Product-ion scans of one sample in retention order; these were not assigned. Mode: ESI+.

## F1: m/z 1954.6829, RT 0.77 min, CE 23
productMz <- c(158.734, 202.078, 228.969, 237.456, 313.804, 363.594, 453.542, 991.442, 1054.272, 1209.591)
intensity <- c(138, 673, 1000, 137, 136, 158, 135, 144, 156, 170)

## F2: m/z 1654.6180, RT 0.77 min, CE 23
productMz <- c(155.300, 175.015, 202.077, 213.560, 441.016, 468.522, 530.569, 1145.907)
intensity <- c(176, 177, 1000, 182, 197, 201, 189, 203)

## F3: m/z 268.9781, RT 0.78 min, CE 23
productMz <- c(53.079, 73.025, 200.131, 202.078, 228.964, 244.974, 251.945)
intensity <- c(207, 179, 191, 1000, 437, 199, 196)

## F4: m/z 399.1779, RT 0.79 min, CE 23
productMz <- c(114.855, 202.078, 203.082, 218.022, 228.971, 399.178)
intensity <- c(23, 147, 31, 23, 25, 1000)

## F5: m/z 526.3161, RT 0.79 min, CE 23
productMz <- c(147.036, 202.078, 203.082, 221.923, 228.963, 381.422)
intensity <- c(173, 1000, 196, 143, 397, 173)

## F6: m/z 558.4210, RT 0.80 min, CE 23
productMz <- c(109.107, 202.078, 228.971, 419.970)
intensity <- c(200, 1000, 207, 189)

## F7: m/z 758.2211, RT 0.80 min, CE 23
productMz <- c(96.918, 135.153, 149.045, 167.056, 172.968, 221.085, 225.043, 228.968, 239.095, 281.051, 285.011, 295.104, 298.881, 299.062, 341.017, 344.979, 355.070, 359.028, 369.122, 393.298, 415.036, 429.088, 456.324, 503.108, 629.923, 758.221)
intensity <- c(48, 45, 173, 63, 42, 161, 120, 71, 173, 265, 49, 63, 49, 1000, 76, 60, 292, 333, 47, 44, 453, 542, 48, 467, 44, 57)

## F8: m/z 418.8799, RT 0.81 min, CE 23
productMz <- c(65.098, 117.950, 131.992, 194.073, 207.055, 228.969, 275.957)
intensity <- c(735, 916, 943, 847, 1000, 847, 734)

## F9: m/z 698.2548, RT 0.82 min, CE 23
productMz <- c(127.020, 192.220, 208.758, 214.907, 228.963, 369.121, 430.878)
intensity <- c(534, 485, 597, 463, 1000, 667, 631)

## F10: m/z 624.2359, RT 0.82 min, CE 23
productMz <- c(202.066, 228.960, 228.972, 293.085, 487.749)
intensity <- c(1000, 658, 538, 596, 539)

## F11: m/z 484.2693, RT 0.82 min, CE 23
productMz <- c(59.015, 90.992, 131.148, 228.963, 280.328, 413.899, 484.274)
intensity <- c(276, 313, 304, 431, 272, 312, 1000)

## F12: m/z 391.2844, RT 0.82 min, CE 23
productMz <- c(74.019, 139.032, 228.963, 373.019)
intensity <- c(940, 919, 1000, 927)

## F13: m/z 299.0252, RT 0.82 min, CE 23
productMz <- c(57.915, 101.892, 130.067, 161.110, 196.148, 211.271, 225.127)
intensity <- c(564, 508, 678, 537, 571, 574, 1000)

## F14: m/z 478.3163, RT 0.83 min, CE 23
productMz <- c(158.072, 202.066, 228.953, 228.967, 413.754)
intensity <- c(588, 1000, 534, 886, 504)

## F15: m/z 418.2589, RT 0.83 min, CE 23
productMz <- c(55.935, 68.017, 175.062, 202.066, 215.775, 228.959, 228.972, 273.146, 339.684, 350.762)
intensity <- c(536, 583, 494, 1000, 574, 605, 621, 605, 515, 487)

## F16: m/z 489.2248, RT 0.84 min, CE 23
productMz <- c(81.011, 147.820, 171.808, 189.808, 228.967, 489.225)
intensity <- c(48, 45, 45, 58, 73, 1000)

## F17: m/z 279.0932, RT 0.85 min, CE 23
productMz <- c(58.929, 130.153, 202.089, 228.968, 279.093)
intensity <- c(76, 56, 120, 91, 1000)

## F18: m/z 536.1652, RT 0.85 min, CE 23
productMz <- c(70.961, 202.066, 230.091, 281.052, 281.074, 299.061)
intensity <- c(552, 1000, 478, 779, 537, 672)

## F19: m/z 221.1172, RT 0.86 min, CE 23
productMz <- c(59.903, 61.047, 71.040, 90.977, 106.886, 114.087, 174.182, 221.117)
intensity <- c(48, 44, 45, 121, 46, 41, 52, 1000)

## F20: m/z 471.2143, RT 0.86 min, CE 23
productMz <- c(81.042, 103.140, 117.975, 167.816, 226.793, 228.958, 228.971, 313.677, 392.655, 471.214)
intensity <- c(129, 150, 128, 116, 132, 166, 227, 151, 124, 1000)

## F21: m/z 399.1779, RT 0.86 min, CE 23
productMz <- c(51.050, 74.941, 125.140, 136.989)
intensity <- c(983, 890, 1000, 918)

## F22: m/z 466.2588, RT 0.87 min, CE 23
productMz <- c(52.898, 75.916, 87.933, 88.978, 111.060, 404.155)
intensity <- c(739, 743, 829, 908, 1000, 888)

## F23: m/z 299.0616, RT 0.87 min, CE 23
productMz <- c(122.042, 225.128, 228.965)
intensity <- c(559, 1000, 796)

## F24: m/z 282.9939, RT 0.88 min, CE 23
productMz <- c(54.003, 75.088, 228.962, 252.017, 262.179)
intensity <- c(539, 540, 1000, 606, 537)

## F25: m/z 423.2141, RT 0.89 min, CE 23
productMz <- c(81.090, 110.134, 202.089, 208.022, 245.207, 248.243, 309.046, 313.284, 343.384, 344.038, 353.038, 361.770, 373.881, 423.214)
intensity <- c(61, 67, 116, 68, 56, 62, 62, 58, 60, 63, 71, 67, 58, 1000)

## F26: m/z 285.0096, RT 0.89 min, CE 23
productMz <- c(105.135, 178.810)
intensity <- c(962, 1000)

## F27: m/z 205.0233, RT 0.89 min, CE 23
productMz <- c(88.978, 205.023)
intensity <- c(213, 1000)

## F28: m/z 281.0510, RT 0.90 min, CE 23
productMz <- c(69.898, 106.129, 228.962, 281.051)
intensity <- c(277, 275, 443, 1000)

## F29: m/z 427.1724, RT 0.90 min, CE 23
productMz <- c(51.915, 88.978, 187.954, 202.066, 228.962, 427.173)
intensity <- c(188, 255, 191, 331, 393, 1000)

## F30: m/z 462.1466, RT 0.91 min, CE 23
productMz <- c(56.244, 56.396, 59.452, 86.629, 93.365, 96.138, 115.275, 189.002, 254.874, 377.414)
intensity <- c(793, 887, 834, 933, 879, 879, 895, 974, 1000, 962)

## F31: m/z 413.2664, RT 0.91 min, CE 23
productMz <- c(55.971, 56.893, 228.959, 228.974, 289.995, 413.266)
intensity <- c(141, 112, 504, 264, 114, 1000)

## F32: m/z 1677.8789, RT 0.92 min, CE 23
productMz <- c(166.750, 202.089, 251.535, 264.632, 599.936, 683.021)
intensity <- c(592, 1000, 687, 577, 621, 699)

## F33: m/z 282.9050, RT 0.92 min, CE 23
productMz <- c(94.079, 120.878, 130.923, 138.062, 172.874, 201.996, 250.309)
intensity <- c(871, 791, 807, 835, 997, 950, 1000)

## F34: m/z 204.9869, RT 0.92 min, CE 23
productMz <- c(88.979, 141.134, 200.129, 200.145, 202.089, 204.987)
intensity <- c(150, 111, 106, 110, 238, 1000)

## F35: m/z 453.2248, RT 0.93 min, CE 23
productMz <- c(69.917, 70.102, 131.963, 228.960, 228.971, 287.982, 453.225)
intensity <- c(199, 234, 251, 334, 368, 202, 1000)

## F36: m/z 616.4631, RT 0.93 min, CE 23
productMz <- c(131.052, 153.139, 181.228, 228.962, 239.265, 244.951, 262.843, 278.271, 560.086)
intensity <- c(565, 483, 659, 1000, 559, 519, 535, 540, 642)

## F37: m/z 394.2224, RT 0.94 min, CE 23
productMz <- c(54.903, 88.978, 126.975, 228.959, 228.973, 354.932)
intensity <- c(402, 542, 384, 1000, 815, 502)

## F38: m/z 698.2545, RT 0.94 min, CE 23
productMz <- c(88.978, 147.116, 228.962, 331.737, 529.572)
intensity <- c(1000, 478, 801, 547, 497)

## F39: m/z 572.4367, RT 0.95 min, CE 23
productMz <- c(129.937, 133.086, 152.933, 278.993, 367.845, 372.987, 478.022)
intensity <- c(830, 929, 905, 1000, 992, 809, 896)

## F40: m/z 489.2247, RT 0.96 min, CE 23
productMz <- c(55.826, 60.469, 63.649, 69.790, 121.160, 136.263, 182.745, 202.066, 208.796)
intensity <- c(535, 529, 514, 536, 525, 611, 507, 1000, 571)

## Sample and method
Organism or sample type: Homo sapiens
Mass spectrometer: Thermo Orbitrap Exploris 240
Material: cultured fibroblast cells
Strain: HFF-hTERT fibroblasts
Time: 48 hours post infection
Treatment: HCMV infection (TB40/E-GFP)
This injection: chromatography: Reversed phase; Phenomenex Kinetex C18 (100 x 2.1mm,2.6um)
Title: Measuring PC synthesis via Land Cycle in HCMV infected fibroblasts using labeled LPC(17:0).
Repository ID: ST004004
